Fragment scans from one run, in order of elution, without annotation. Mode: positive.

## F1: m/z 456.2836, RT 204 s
110.063 | 121
116.067 | 194
129.098 | 149
155.117 | 214
183.107 | 235
187.103 | 214
195.106 | 102
200.136 | 999
201.125 | 409
211.088 | 89
212.101 | 95
228.126 | 251
229.111 | 217
229.151 | 585
230.140 | 125
238.075 | 86
243.084 | 158
326.178 | 100

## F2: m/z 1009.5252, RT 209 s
227.103 | 232
228.102 | 170
229.151 | 999
230.151 | 236
284.112 | 134
397.201 | 277
455.247 | 507
456.259 | 163
498.255 | 196
512.272 | 453
555.283 | 198
623.295 | 202
625.360 | 430
626.359 | 157
781.374 | 184
851.458 | 383
852.470 | 185
1009.531 | 564

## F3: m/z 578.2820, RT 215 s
110.067 | 227
116.067 | 204
120.075 | 218
155.076 | 131
175.087 | 119
196.060 | 137
207.110 | 687
229.153 | 999
230.152 | 216
235.109 | 190
344.181 | 158
434.269 | 201
452.283 | 208
454.296 | 212
559.265 | 173
561.301 | 136
576.247 | 122
578.289 | 155

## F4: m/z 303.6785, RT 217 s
107.986 | 67
108.006 | 58
110.067 | 90
114.057 | 56
120.074 | 57
126.018 | 999
127.022 | 56
140.085 | 42
147.066 | 49
148.108 | 55
156.073 | 60
158.056 | 60
170.118 | 43
175.113 | 52
227.140 | 51
257.139 | 42
257.164 | 73
265.090 | 56

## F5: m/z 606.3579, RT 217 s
129.099 | 23
165.054 | 18
183.146 | 32
206.123 | 21
208.054 | 20
229.150 | 31
249.097 | 18
263.133 | 27
265.092 | 23
481.303 | 35
481.342 | 124
482.347 | 34
493.241 | 20
561.304 | 51
562.348 | 40
603.211 | 21
604.341 | 20
606.359 | 999

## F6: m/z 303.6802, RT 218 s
110.060 | 185
126.019 | 999
129.098 | 160
130.068 | 92
133.065 | 112
144.077 | 136
144.097 | 100
175.116 | 119
187.147 | 156
189.112 | 95
193.108 | 79
210.084 | 94
226.159 | 81
235.115 | 145
247.119 | 90
272.163 | 165
287.171 | 93
301.208 | 102

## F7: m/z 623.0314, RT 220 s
269.938 | 55
289.943 | 85
331.953 | 131
333.944 | 55
351.963 | 100
353.956 | 80
373.963 | 54
393.969 | 265
413.975 | 132
415.972 | 145
455.987 | 210
475.995 | 299
477.989 | 405
478.988 | 68
540.006 | 982
541.009 | 130
558.016 | 340
623.033 | 999

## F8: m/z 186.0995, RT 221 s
103.049 | 94
115.048 | 25
117.049 | 28
118.061 | 27
129.047 | 38
130.060 | 138
131.062 | 27
143.056 | 42
144.066 | 142
146.056 | 31
155.054 | 48
157.070 | 50
159.089 | 111
170.068 | 318
171.077 | 593
172.078 | 83
184.084 | 170
186.099 | 999

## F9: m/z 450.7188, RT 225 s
116.065 | 999
120.074 | 88
129.098 | 485
197.125 | 116
199.056 | 78
199.158 | 71
216.074 | 70
226.152 | 74
229.155 | 98
241.117 | 69
242.186 | 106
274.065 | 134
293.212 | 76
302.063 | 449
403.114 | 193
431.105 | 602
432.110 | 198
433.098 | 119

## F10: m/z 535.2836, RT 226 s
126.016 | 344
145.097 | 127
148.001 | 999
199.148 | 220
208.062 | 420
213.161 | 167
229.155 | 135
255.171 | 125
319.236 | 117
337.249 | 488
338.252 | 193
410.268 | 254
462.265 | 862
463.271 | 328
464.270 | 163
484.247 | 490
502.255 | 159
535.285 | 624

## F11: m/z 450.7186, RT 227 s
116.062 | 999
117.064 | 96
126.032 | 76
129.097 | 632
167.076 | 147
215.137 | 91
229.158 | 107
242.182 | 100
243.121 | 86
252.168 | 97
254.150 | 127
302.058 | 286
303.058 | 91
334.046 | 147
403.099 | 156
404.125 | 79
431.106 | 558
432.101 | 149

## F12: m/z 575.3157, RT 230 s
126.017 | 53
145.097 | 51
204.089 | 37
211.089 | 39
215.123 | 65
215.144 | 56
227.069 | 60
233.139 | 42
251.115 | 55
263.120 | 38
295.065 | 39
320.085 | 50
431.254 | 38
449.271 | 40
450.296 | 274
451.302 | 80
573.287 | 63
575.314 | 999

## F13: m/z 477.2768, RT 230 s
114.064 | 86
120.075 | 128
126.018 | 196
129.093 | 104
156.074 | 77
169.069 | 76
171.118 | 83
199.145 | 125
208.060 | 133
211.143 | 130
217.146 | 149
229.157 | 136
263.133 | 96
282.089 | 72
352.262 | 533
353.259 | 237
408.157 | 77
477.276 | 999

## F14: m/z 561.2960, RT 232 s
98.082 | 49
126.014 | 58
147.109 | 63
207.108 | 55
213.117 | 58
224.101 | 50
235.140 | 51
282.083 | 93
311.136 | 71
420.283 | 96
436.276 | 352
437.295 | 65
438.273 | 103
438.308 | 125
440.308 | 51
525.226 | 62
558.229 | 50
561.297 | 999

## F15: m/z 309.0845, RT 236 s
107.079 | 28
126.015 | 35
137.058 | 28
149.017 | 24
166.058 | 24
205.070 | 30
206.082 | 104
207.084 | 48
208.067 | 42
222.081 | 38
235.087 | 50
236.086 | 36
263.080 | 999
264.030 | 25
264.080 | 170
279.120 | 29
281.095 | 117
309.084 | 62

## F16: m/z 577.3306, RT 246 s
126.019 | 33
199.142 | 33
208.061 | 27
227.182 | 32
236.162 | 19
237.164 | 21
245.182 | 23
251.180 | 19
263.202 | 31
377.286 | 25
451.326 | 27
452.316 | 241
453.312 | 72
502.300 | 38
503.303 | 23
552.236 | 26
554.252 | 19
577.332 | 999

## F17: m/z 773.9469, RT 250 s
126.017 | 19
208.062 | 214
209.064 | 18
337.251 | 235
338.255 | 56
462.266 | 999
463.269 | 302
464.267 | 93
465.266 | 19
480.277 | 175
481.280 | 54
482.276 | 15
498.287 | 242
499.291 | 79
500.292 | 25
516.298 | 397
517.301 | 127
518.300 | 46

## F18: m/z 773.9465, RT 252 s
126.016 | 14
208.061 | 204
209.065 | 19
337.251 | 242
338.254 | 67
462.266 | 999
463.269 | 303
464.267 | 89
465.269 | 18
480.276 | 190
481.280 | 53
482.280 | 13
498.287 | 237
499.291 | 78
500.287 | 23
516.298 | 417
517.302 | 124
518.298 | 36

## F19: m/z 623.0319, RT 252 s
269.937 | 55
287.949 | 57
289.943 | 82
329.957 | 57
331.953 | 135
351.960 | 118
393.969 | 239
395.969 | 55
413.977 | 140
415.974 | 134
455.987 | 228
457.983 | 73
475.992 | 235
477.987 | 443
540.005 | 999
541.011 | 131
558.020 | 343
623.031 | 979

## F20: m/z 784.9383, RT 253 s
208.061 | 180
337.251 | 236
338.256 | 66
462.266 | 999
463.270 | 288
464.268 | 89
480.275 | 247
481.279 | 75
498.288 | 217
499.294 | 66
502.259 | 45
516.298 | 474
517.301 | 164
518.299 | 49
520.269 | 121
538.281 | 556
539.284 | 162
540.281 | 45

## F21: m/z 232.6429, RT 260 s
105.064 | 244
107.082 | 115
108.008 | 149
109.097 | 85
119.080 | 153
126.017 | 999
131.082 | 110
133.097 | 119
135.112 | 89
145.097 | 97
147.113 | 184
149.129 | 80
159.114 | 207
161.130 | 194
169.101 | 61
173.131 | 130
187.146 | 73
201.158 | 166

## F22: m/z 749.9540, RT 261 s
126.017 | 11
201.159 | 17
208.062 | 13
215.174 | 12
288.124 | 13
339.266 | 36
464.281 | 999
465.285 | 288
466.282 | 85
467.284 | 19
482.293 | 101
483.296 | 36
500.302 | 19

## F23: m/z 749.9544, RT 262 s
126.017 | 13
201.161 | 20
208.062 | 20
215.178 | 14
321.256 | 10
339.266 | 34
464.281 | 999
465.285 | 288
466.282 | 87
467.286 | 18
482.292 | 114
483.295 | 33
484.293 | 12
500.302 | 19

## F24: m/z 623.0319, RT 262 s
287.946 | 49
289.944 | 59
331.954 | 116
351.958 | 75
373.966 | 42
393.971 | 221
413.975 | 132
415.972 | 158
455.988 | 200
457.984 | 57
475.993 | 206
477.990 | 365
478.985 | 47
540.007 | 999
541.010 | 109
558.017 | 338
559.018 | 45
623.032 | 887

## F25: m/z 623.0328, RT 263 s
287.947 | 60
289.942 | 70
331.952 | 154
351.960 | 122
353.955 | 61
393.970 | 262
395.965 | 50
413.977 | 170
415.971 | 154
455.987 | 221
457.981 | 65
475.990 | 244
477.989 | 422
478.991 | 60
540.006 | 999
541.011 | 133
558.019 | 365
623.031 | 976

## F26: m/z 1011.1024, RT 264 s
462.266 | 107
464.281 | 999
465.286 | 272
466.283 | 86
480.274 | 41
482.292 | 426
483.291 | 116
484.295 | 44
498.284 | 54
500.302 | 192
501.301 | 56
504.272 | 67
516.296 | 159
522.285 | 768
523.287 | 214
524.283 | 69
999.609 | 78
1000.602 | 54

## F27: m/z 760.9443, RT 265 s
208.059 | 31
339.265 | 59
462.277 | 32
464.165 | 31
464.281 | 999
465.283 | 324
466.281 | 106
467.293 | 31
482.293 | 142
483.296 | 47
486.266 | 241
487.264 | 49
500.297 | 33
504.272 | 249
505.279 | 116
522.285 | 529
523.283 | 160
524.287 | 63

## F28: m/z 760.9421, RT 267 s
147.999 | 50
201.159 | 26
339.268 | 23
462.268 | 34
464.281 | 999
465.286 | 339
466.284 | 100
482.295 | 115
483.291 | 31
486.264 | 244
487.259 | 73
500.298 | 29
504.275 | 231
505.275 | 71
506.279 | 21
522.285 | 525
523.289 | 190
524.295 | 47

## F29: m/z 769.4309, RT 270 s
201.163 | 29
208.060 | 37
288.124 | 27
339.267 | 48
382.206 | 29
464.281 | 999
465.287 | 293
466.282 | 105
467.274 | 41
482.289 | 77
483.301 | 26
486.239 | 43
486.273 | 77
502.230 | 54
504.276 | 84
520.242 | 26
522.289 | 333
523.283 | 67

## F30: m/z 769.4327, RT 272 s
126.019 | 40
208.064 | 28
339.268 | 70
382.206 | 29
464.282 | 999
465.206 | 33
465.283 | 351
466.281 | 96
467.279 | 34
482.287 | 101
486.262 | 74
502.222 | 41
504.274 | 106
505.262 | 34
522.286 | 264
523.284 | 51
523.303 | 53
541.403 | 37

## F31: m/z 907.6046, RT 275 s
114.063 | 43
208.060 | 88
302.127 | 45
337.252 | 269
338.263 | 67
339.275 | 45
354.277 | 999
355.277 | 282
356.278 | 46
372.205 | 54
372.290 | 431
373.287 | 92
408.305 | 296
409.317 | 120
464.188 | 47
464.278 | 473
465.280 | 261
466.290 | 47

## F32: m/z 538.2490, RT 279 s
123.038 | 44
148.006 | 39
153.096 | 34
170.094 | 56
213.065 | 40
213.128 | 40
241.202 | 44
255.217 | 41
290.067 | 34
438.320 | 46
502.232 | 161
520.157 | 42
520.238 | 188
521.245 | 39
522.208 | 54
535.345 | 67
536.355 | 41
538.252 | 999

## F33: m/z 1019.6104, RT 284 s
462.263 | 49
464.281 | 999
465.286 | 341
466.284 | 107
480.270 | 54
482.224 | 57
482.291 | 438
483.296 | 163
500.302 | 298
501.305 | 89
504.278 | 104
516.300 | 98
522.285 | 988
523.286 | 255
524.285 | 77
544.275 | 46
999.605 | 77
1000.613 | 86

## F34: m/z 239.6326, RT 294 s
97.059 | 106
107.080 | 122
108.006 | 136
119.079 | 144
126.017 | 999
127.018 | 81
131.080 | 99
133.098 | 285
143.081 | 129
145.098 | 186
147.112 | 103
149.016 | 83
157.094 | 94
158.100 | 92
161.091 | 99
173.089 | 119
175.110 | 197
199.142 | 86

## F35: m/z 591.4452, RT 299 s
126.015 | 24
148.001 | 77
175.119 | 42
175.150 | 24
185.136 | 22
201.158 | 66
215.182 | 29
397.300 | 28
464.294 | 35
536.313 | 21
538.399 | 32
539.398 | 25
558.224 | 27
558.283 | 41
573.436 | 32
574.444 | 33
576.271 | 38
591.447 | 999

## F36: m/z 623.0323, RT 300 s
125.988 | 53
289.943 | 51
291.942 | 60
331.954 | 94
351.955 | 84
373.966 | 51
393.971 | 205
413.970 | 106
415.972 | 125
455.983 | 183
457.987 | 64
475.996 | 197
477.987 | 356
540.006 | 999
541.012 | 121
558.018 | 278
559.019 | 48
623.035 | 902

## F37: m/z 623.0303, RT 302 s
287.945 | 52
289.940 | 52
291.930 | 55
331.953 | 125
351.958 | 99
373.969 | 52
393.968 | 203
395.969 | 56
413.972 | 143
415.969 | 127
455.989 | 184
457.984 | 49
475.993 | 238
477.986 | 408
540.007 | 999
541.006 | 82
558.018 | 349
623.033 | 991

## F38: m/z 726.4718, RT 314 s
197.130 | 65
199.174 | 72
201.161 | 88
215.171 | 67
229.150 | 52
229.187 | 53
243.134 | 81
245.182 | 999
246.190 | 174
247.186 | 57
328.090 | 51
335.183 | 55
339.270 | 76
464.285 | 240
465.277 | 95
707.401 | 48
708.464 | 119
726.482 | 55

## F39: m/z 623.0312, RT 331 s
217.029 | 112
247.928 | 59
289.942 | 79
329.954 | 61
331.953 | 109
351.959 | 91
393.968 | 271
397.310 | 76
413.978 | 179
415.973 | 203
455.988 | 200
457.987 | 66
475.997 | 227
477.988 | 420
540.005 | 995
541.007 | 159
558.019 | 388
623.033 | 999

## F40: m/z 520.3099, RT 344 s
104.101 | 121
109.096 | 46
126.018 | 81
135.111 | 45
145.098 | 49
161.128 | 70
173.126 | 45
175.109 | 45
175.147 | 50
184.069 | 999
250.107 | 52
269.188 | 87
367.294 | 88
377.281 | 59
395.290 | 233
396.296 | 86
502.290 | 55
520.308 | 70

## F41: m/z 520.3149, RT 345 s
104.101 | 206
121.091 | 48
126.018 | 83
147.999 | 76
159.113 | 101
161.087 | 59
161.126 | 57
184.070 | 999
185.073 | 105
201.162 | 61
269.188 | 53
297.212 | 51
367.293 | 69
377.284 | 61
395.288 | 126
396.295 | 61
486.264 | 107
520.314 | 73

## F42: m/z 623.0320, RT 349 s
245.936 | 55
289.940 | 56
331.947 | 92
351.958 | 121
373.960 | 66
393.969 | 188
413.974 | 152
415.971 | 141
455.988 | 199
457.981 | 64
475.996 | 199
477.990 | 383
478.979 | 60
540.007 | 999
541.010 | 136
558.019 | 326
559.020 | 58
623.032 | 895

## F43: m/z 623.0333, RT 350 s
287.950 | 55
289.940 | 113
290.922 | 61
331.952 | 110
333.948 | 50
351.966 | 86
393.970 | 255
413.975 | 142
415.971 | 163
455.983 | 220
457.987 | 53
475.995 | 214
477.991 | 469
478.989 | 60
540.006 | 991
541.007 | 135
558.017 | 362
623.029 | 999

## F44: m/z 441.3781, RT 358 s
98.981 | 109
112.079 | 102
114.088 | 140
115.082 | 140
116.062 | 253
130.090 | 126
158.052 | 82
158.087 | 752
159.085 | 127
173.022 | 137
175.116 | 611
299.293 | 90
338.343 | 67
381.348 | 91
382.327 | 258
383.337 | 185
424.353 | 199
441.381 | 999

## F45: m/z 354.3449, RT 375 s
124.995 | 39
184.070 | 294
185.078 | 19
264.264 | 172
265.271 | 18
266.285 | 30
280.295 | 20
307.275 | 22
307.307 | 56
308.306 | 23
322.325 | 49
336.258 | 35
336.334 | 246
337.336 | 80
338.321 | 19
338.352 | 19
352.353 | 29
354.345 | 999

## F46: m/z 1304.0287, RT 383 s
243.207 | 13
381.313 | 20
397.309 | 12
399.324 | 999
400.327 | 291
401.330 | 43
417.334 | 227
418.337 | 68
435.344 | 55
436.346 | 18
869.685 | 34
870.689 | 19

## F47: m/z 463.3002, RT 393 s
98.981 | 12
109.096 | 8
127.028 | 13
142.023 | 7
155.005 | 25
171.058 | 14
199.087 | 14
215.086 | 14
294.313 | 716
295.319 | 34
312.324 | 183
337.151 | 25
338.156 | 9
364.326 | 9
377.195 | 13
392.291 | 49
448.318 | 20
463.301 | 999

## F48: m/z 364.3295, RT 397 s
109.094 | 14
119.079 | 10
124.039 | 10
126.061 | 68
135.113 | 8
139.069 | 104
140.076 | 16
145.095 | 16
147.115 | 12
159.110 | 6
257.227 | 6
294.315 | 48
295.315 | 12
296.332 | 6
322.296 | 6
336.338 | 61
362.317 | 8
364.330 | 999

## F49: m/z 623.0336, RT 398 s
289.941 | 116
291.940 | 66
309.944 | 51
331.951 | 150
351.958 | 95
393.968 | 246
413.977 | 172
415.976 | 155
416.951 | 52
455.916 | 59
455.985 | 198
457.976 | 72
475.994 | 216
477.991 | 383
540.001 | 999
541.004 | 119
558.017 | 395
623.032 | 992

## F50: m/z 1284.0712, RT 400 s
385.346 | 11
441.332 | 197
442.336 | 67
443.347 | 999
444.352 | 298
445.354 | 38
461.358 | 88
462.361 | 24

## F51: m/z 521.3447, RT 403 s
104.103 | 37
127.022 | 14
148.002 | 35
171.057 | 27
184.072 | 108
229.142 | 15
248.201 | 16
265.251 | 20
287.153 | 14
381.162 | 20
381.196 | 20
381.287 | 17
461.310 | 19
486.257 | 15
487.269 | 15
519.395 | 22
519.433 | 22
521.345 | 999

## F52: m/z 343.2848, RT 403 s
96.076 | 72
105.067 | 80
107.034 | 50
148.076 | 50
153.066 | 104
171.119 | 50
184.071 | 999
185.071 | 124
251.049 | 126
256.262 | 63
264.270 | 384
265.235 | 71
265.269 | 164
327.011 | 52
327.077 | 569
328.084 | 208
341.213 | 95
341.277 | 51

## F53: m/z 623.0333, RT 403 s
245.938 | 84
287.947 | 75
289.941 | 128
331.953 | 98
351.963 | 94
373.966 | 64
393.968 | 256
395.960 | 71
413.971 | 121
415.973 | 145
455.987 | 161
457.984 | 65
475.989 | 216
477.986 | 378
540.005 | 963
541.012 | 138
558.012 | 367
623.034 | 999

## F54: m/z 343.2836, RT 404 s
119.078 | 80
138.091 | 48
149.123 | 59
149.144 | 50
184.070 | 999
185.074 | 149
227.177 | 51
233.033 | 96
256.262 | 54
257.265 | 56
264.265 | 724
265.271 | 126
266.275 | 57
301.124 | 51
326.280 | 50
327.077 | 681
328.071 | 165
341.275 | 68

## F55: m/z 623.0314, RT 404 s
184.071 | 81
290.927 | 71
329.956 | 74
331.956 | 104
351.960 | 73
353.957 | 66
393.975 | 188
413.977 | 152
415.967 | 156
455.985 | 169
457.986 | 79
475.994 | 227
477.989 | 272
540.007 | 768
541.001 | 107
557.960 | 84
558.013 | 281
623.029 | 999

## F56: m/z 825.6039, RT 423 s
121.094 | 50
146.974 | 37
184.072 | 340
196.157 | 33
213.157 | 34
277.218 | 171
390.289 | 50
395.298 | 67
412.281 | 42
413.186 | 46
413.305 | 999
414.310 | 242
415.300 | 67
417.272 | 33
509.277 | 39
627.545 | 46
641.492 | 34
643.469 | 65

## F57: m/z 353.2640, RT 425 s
124.095 | 17
124.960 | 16
124.997 | 144
137.121 | 17
149.008 | 16
152.088 | 17
184.070 | 999
185.073 | 94
197.061 | 16
256.266 | 23
264.013 | 18
264.269 | 720
265.267 | 49
266.269 | 43
331.201 | 18
335.166 | 18
351.255 | 28
353.265 | 59

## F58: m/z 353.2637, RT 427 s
98.983 | 37
109.099 | 28
113.040 | 25
124.994 | 139
133.058 | 29
184.016 | 49
184.070 | 999
185.077 | 63
187.094 | 25
208.215 | 28
264.266 | 496
265.212 | 29
265.263 | 78
268.979 | 25
332.209 | 30
336.323 | 35

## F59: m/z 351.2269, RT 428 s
95.084 | 36
108.086 | 51
124.990 | 78
136.092 | 24
183.995 | 32
184.069 | 999
184.208 | 25
185.075 | 71
186.071 | 40
245.075 | 27
264.264 | 440
265.267 | 119
335.298 | 26
351.222 | 35

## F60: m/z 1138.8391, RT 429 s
146.977 | 108
184.070 | 62
605.546 | 29
627.534 | 129
628.538 | 61
666.480 | 33
725.499 | 22
725.550 | 49
726.556 | 28
751.523 | 286
752.526 | 131
753.550 | 31
808.578 | 44
809.586 | 36
810.594 | 999
811.601 | 477
812.608 | 153
813.615 | 43

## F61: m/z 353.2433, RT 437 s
99.074 | 31
104.090 | 24
105.051 | 25
116.051 | 29
124.997 | 59
126.020 | 26
175.115 | 25
182.067 | 27
183.995 | 30
184.070 | 999
185.066 | 93
186.068 | 25
264.266 | 458
265.269 | 132

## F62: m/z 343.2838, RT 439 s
123.113 | 68
124.992 | 106
143.004 | 62
181.121 | 55
184.073 | 999
185.073 | 123
189.174 | 64
233.151 | 57
264.266 | 524
265.263 | 114
267.254 | 58
285.737 | 54
287.234 | 56
303.229 | 81
304.237 | 55
327.027 | 73
327.071 | 369
327.273 | 56

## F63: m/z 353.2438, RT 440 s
98.977 | 16
124.961 | 22
124.997 | 108
184.070 | 999
185.073 | 63
186.064 | 17
256.251 | 25
257.259 | 21
264.266 | 471
265.270 | 105
266.271 | 18
268.171 | 17
351.273 | 16

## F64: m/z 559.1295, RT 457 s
223.062 | 83
224.062 | 42
225.042 | 101
226.044 | 57
227.040 | 74
285.007 | 34
286.013 | 26
287.003 | 60
299.057 | 69
300.061 | 48
301.058 | 89
302.057 | 27
305.019 | 25
355.069 | 22
356.066 | 28
357.066 | 68
358.060 | 37
559.130 | 999

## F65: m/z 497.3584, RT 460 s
109.095 | 22
123.118 | 12
139.102 | 12
140.064 | 28
184.069 | 15
201.161 | 16
229.151 | 14
380.347 | 18
381.330 | 19
455.324 | 16
456.280 | 14
479.333 | 30
480.349 | 12
494.303 | 13
494.391 | 105
495.343 | 33
495.402 | 91
497.359 | 999

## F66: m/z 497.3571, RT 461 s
109.097 | 46
121.093 | 57
140.064 | 40
141.067 | 46
164.934 | 34
177.082 | 38
208.060 | 38
215.174 | 49
236.078 | 31
300.134 | 32
380.309 | 40
380.344 | 47
479.359 | 38
494.346 | 49
494.398 | 214
495.296 | 35
495.390 | 122
497.357 | 999

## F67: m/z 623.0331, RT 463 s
199.019 | 65
289.941 | 78
291.932 | 76
309.943 | 60
331.953 | 178
351.953 | 94
353.948 | 66
393.970 | 233
413.976 | 146
415.959 | 80
449.376 | 91
455.987 | 231
475.995 | 229
477.987 | 316
540.006 | 999
541.011 | 105
558.016 | 325
623.035 | 841

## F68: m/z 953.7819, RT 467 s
161.129 | 30
175.145 | 33
189.161 | 44
201.160 | 35
203.176 | 32
215.177 | 42
229.193 | 33
243.208 | 50
257.225 | 26
265.214 | 23
291.230 | 25
381.315 | 47
399.323 | 190
400.326 | 58
441.371 | 999
442.375 | 319
443.377 | 48
459.382 | 32

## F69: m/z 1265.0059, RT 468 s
183.996 | 12
184.070 | 999
185.074 | 51
605.551 | 17
783.566 | 12
784.583 | 12
786.532 | 23
786.597 | 54
787.530 | 15
787.597 | 25
788.360 | 14
788.617 | 679
789.619 | 343
790.623 | 78
791.585 | 11
791.628 | 22

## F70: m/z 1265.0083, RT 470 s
184.070 | 999
185.073 | 70
605.540 | 14
782.572 | 13
783.578 | 24
784.577 | 24
786.565 | 28
786.611 | 37
787.603 | 18
788.399 | 17
788.615 | 503
789.394 | 12
789.620 | 255
790.542 | 47
790.626 | 66
791.577 | 12
791.646 | 15
810.602 | 25

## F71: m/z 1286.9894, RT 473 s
146.977 | 16
184.070 | 106
627.527 | 31
628.529 | 18
751.524 | 91
752.534 | 46
788.641 | 14
806.572 | 28
808.591 | 77
809.584 | 52
810.329 | 17
810.600 | 999
811.601 | 446
812.492 | 23
812.602 | 139
813.547 | 21
813.610 | 36
814.629 | 13

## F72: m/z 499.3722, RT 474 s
119.082 | 27
174.133 | 20
184.076 | 23
201.160 | 25
248.097 | 24
400.323 | 22
458.333 | 21
497.363 | 527
499.371 | 999

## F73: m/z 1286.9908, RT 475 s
146.975 | 24
184.044 | 18
184.071 | 108
627.524 | 28
751.523 | 99
752.536 | 52
753.540 | 16
806.571 | 17
808.515 | 18
808.583 | 79
809.585 | 33
810.599 | 999
811.447 | 24
811.602 | 528
812.599 | 132
813.556 | 25
813.620 | 24
814.602 | 16

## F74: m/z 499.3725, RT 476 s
135.113 | 45
175.136 | 54
191.107 | 40
201.144 | 45
223.114 | 40
226.933 | 39
302.162 | 43
379.140 | 39
464.274 | 43
483.342 | 43
497.273 | 62
497.363 | 739
499.374 | 999

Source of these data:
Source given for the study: animalia
Mass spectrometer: maXis
Preparation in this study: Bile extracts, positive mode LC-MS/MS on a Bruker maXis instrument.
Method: positive mode LC-MS/MS, maXis
Material: bile
Title: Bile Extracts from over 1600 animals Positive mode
